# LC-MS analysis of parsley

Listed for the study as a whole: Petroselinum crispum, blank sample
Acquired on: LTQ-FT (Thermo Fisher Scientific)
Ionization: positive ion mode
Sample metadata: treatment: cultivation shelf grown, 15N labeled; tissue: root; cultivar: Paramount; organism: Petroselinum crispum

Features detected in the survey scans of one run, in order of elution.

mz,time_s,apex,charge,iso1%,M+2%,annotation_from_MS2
565.154,2724,2.5e7,1,29,7,
271.060,2724,9.5e5,1,17,-,
565.078,2727,1.7e5,1,33,-,
1129.302,2731,7.7e6,1,55,22,
447.162,2743,2.2e5,1,19,-,
429.139,2748,2.0e5,1,21,-,
1159.314,2762,3.1e5,1,59,-,
595.165,2765,4.4e6,1,30,7,C27H31O15+
1189.325,2765,4.7e5,1,59,-,
707.268,2786,1.3e6,1,35,9,
706.271,2786,4.3e5,-,-,-,
595.166,2790,6.4e6,1,30,8,
671.232,2790,3.7e6,1,39,10,
1189.326,2790,9.7e5,1,60,26,
1283.405,2790,3.6e5,1,67,29,
653.222,2790,3.2e5,1,37,6,
301.070,2790,2.4e5,1,14,-,
623.213,2790,1.6e5,1,33,-,
651.155,2815,9.3e6,1,32,9,
1301.307,2815,5.3e5,1,66,27,
543.170,2818,3.7e5,1,28,6,
433.112,2838,1.7e6,1,24,-,
549.175,2838,6.3e5,1,31,8,
747.262,2838,3.6e5,1,34,-,
567.187,2838,2.7e5,-,-,-,
865.218,2838,2.3e5,-,-,-,
737.229,2842,7.6e5,1,36,11,
907.358,2842,6.1e5,1,52,-,
771.312,2847,8.7e5,1,43,13,
893.323,2847,2.8e5,1,54,20,
681.166,2847,1.8e5,-,-,-,
487.252,2858,1.8e5,-,-,-,
1301.307,2867,4.4e6,1,65,28,
651.154,2870,3.8e7,1,32,9,
271.060,2874,6.4e5,1,15,-,
1331.316,2899,3.6e5,1,59,30,
937.275,2917,1.7e5,1,53,-,
681.165,2924,9.7e6,1,33,10,
1361.327,2924,5.0e5,1,67,35,
447.163,2928,2.4e5,1,20,9,
693.201,2933,7.6e5,1,34,-,
683.285,2933,2.5e5,1,41,-,
591.277,2941,3.1e5,-,-,-,
731.111,2941,2.7e5,1,36,-,
527.171,2946,1.5e6,2,54,-,
526.672,2946,3.0e5,-,-,-,
1053.334,2946,2.8e5,1,49,25,
737.154,2954,6.0e6,1,36,10,
823.227,2969,4.8e5,1,38,12,
629.170,2974,1.7e5,-,-,-,
849.293,2982,3.1e5,1,45,18,
675.264,2986,5.1e5,1,37,-,
693.284,2986,1.9e5,-,-,-,
609.180,2989,6.3e5,1,31,-,
519.112,3001,4.1e6,1,28,6,
669.216,3001,3.6e5,1,36,11,
1037.219,3001,2.9e5,1,53,-,
271.060,3001,1.7e5,1,15,-,
707.216,3019,6.3e5,1,38,-,
513.267,3033,1.7e5,-,-,-,
1023.275,3036,1.7e5,1,59,-,
877.316,3040,2.5e5,-,-,-,
689.257,3046,1.4e6,1,37,10,
775.279,3051,1.6e5,2,72,-,
875.311,3055,1.6e6,1,50,-,
440.163,3055,6.3e5,2,43,-,
911.346,3055,3.6e5,1,50,14,
549.125,3055,2.3e5,1,26,-,
879.319,3055,2.2e5,1,47,19,
172.073,3060,2.3e5,1,10,-,
845.301,3060,1.7e5,1,42,-,
779.202,3063,4.6e5,1,40,13,
653.222,3067,4.5e6,1,37,9,
688.260,3067,3.7e5,-,-,-,
889.290,3067,2.3e5,1,55,-,
477.173,3073,2.8e5,1,22,-,
719.217,3099,3.4e5,1,35,-,
517.204,3099,2.8e5,-,-,-,
607.164,3099,2.7e5,-,-,-,
721.232,3115,6.7e5,1,38,11,
599.266,3115,2.1e5,-,-,-,
695.180,3120,9.8e5,1,34,9,
440.163,3129,2.8e5,2,46,-,
793.216,3139,4.0e5,1,36,12,
709.247,3153,1.9e5,1,39,-,
679.237,3158,2.2e5,1,39,-,
849.240,3158,1.8e5,1,38,-,
491.188,3167,2.1e5,1,21,-,
1253.089,3177,2.0e5,-,-,-,
585.181,3191,2.0e5,-,-,-,
453.139,3191,1.7e5,-,-,-,
805.216,3215,1.9e5,1,39,-,
501.144,3221,1.1e6,1,20,5,
1137.580,3221,7.5e5,1,55,20,
1119.556,3221,6.9e5,1,70,19,
957.504,3221,5.6e5,1,57,17,
1136.581,3221,3.2e5,-,-,-,
1120.057,3221,3.0e5,2,157,-,
663.197,3221,2.2e5,1,25,-,
439.356,3221,1.9e5,1,37,-,
